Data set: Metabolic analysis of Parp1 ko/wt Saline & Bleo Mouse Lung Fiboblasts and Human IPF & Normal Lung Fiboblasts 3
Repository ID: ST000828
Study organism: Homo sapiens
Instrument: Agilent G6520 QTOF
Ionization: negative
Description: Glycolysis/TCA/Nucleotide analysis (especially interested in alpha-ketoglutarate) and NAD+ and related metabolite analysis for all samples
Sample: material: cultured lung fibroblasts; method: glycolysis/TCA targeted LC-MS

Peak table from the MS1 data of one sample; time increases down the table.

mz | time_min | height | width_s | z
285.045 | 26.32 | 5.6e2 | 16 | -
364.889 | 26.32 | 5.5e2 | 5 | -
176.982 | 26.32 | 4.7e2 | 12 | -
230.915 | 26.34 | 6.1e2 | 5 | -
191.021 | 26.36 | 5.5e2 | 15 | -
191.017 | 26.37 | 8.5e2 | 71 | -
1177.233 | 26.37 | 4.6e2 | 20 | -
982.296 | 26.39 | 9.5e2 | 9 | -
440.871 | 26.39 | 9.0e2 | 48 | -
199.000 | 26.39 | 7.6e2 | 17 | -
134.894 | 26.39 | 5.3e2 | 26 | -
257.817 | 26.39 | 5.2e2 | 16 | -
1010.020 | 26.41 | 4.9e2 | 35 | -
212.931 | 26.42 | 5.3e2 | 17 | -
198.953 | 26.42 | 4.7e2 | 59 | -
313.904 | 26.44 | 8.3e2 | 11 | -
96.968 | 26.44 | 5.6e2 | 20 | -
755.975 | 26.46 | 7.3e2 | 9 | -
364.890 | 26.47 | 6.5e2 | 8 | -
194.904 | 26.49 | 1.1e3 | 8 | -
335.900 | 26.49 | 1.0e3 | 49 | -
274.877 | 26.49 | 5.4e2 | 15 | -
176.044 | 26.51 | 1.0e3 | 11 | -
198.997 | 26.51 | 7.7e2 | 10 | -
318.886 | 26.52 | 4.6e2 | 7 | -
487.284 | 26.54 | 7.6e2 | 10 | -
177.038 | 26.54 | 5.0e2 | 18 | -
230.917 | 26.56 | 4.9e2 | 15 | -
364.885 | 26.59 | 6.7e2 | 42 | -
968.999 | 26.59 | 4.5e2 | 12 | -
199.001 | 26.60 | 5.6e2 | 12 | -
152.936 | 26.62 | 6.1e2 | 26 | -
162.839 | 26.65 | 4.9e2 | 8 | -
196.904 | 26.65 | 4.6e2 | 7 | -
233.924 | 26.67 | 9.8e2 | 12 | -
176.981 | 26.67 | 4.6e2 | 10 | -
331.918 | 26.69 | 1.1e3 | 7 | -
194.907 | 26.69 | 8.3e2 | 7 | -
1080.007 | 26.69 | 7.5e2 | 121 | -
693.972 | 26.69 | 5.5e2 | 17 | -
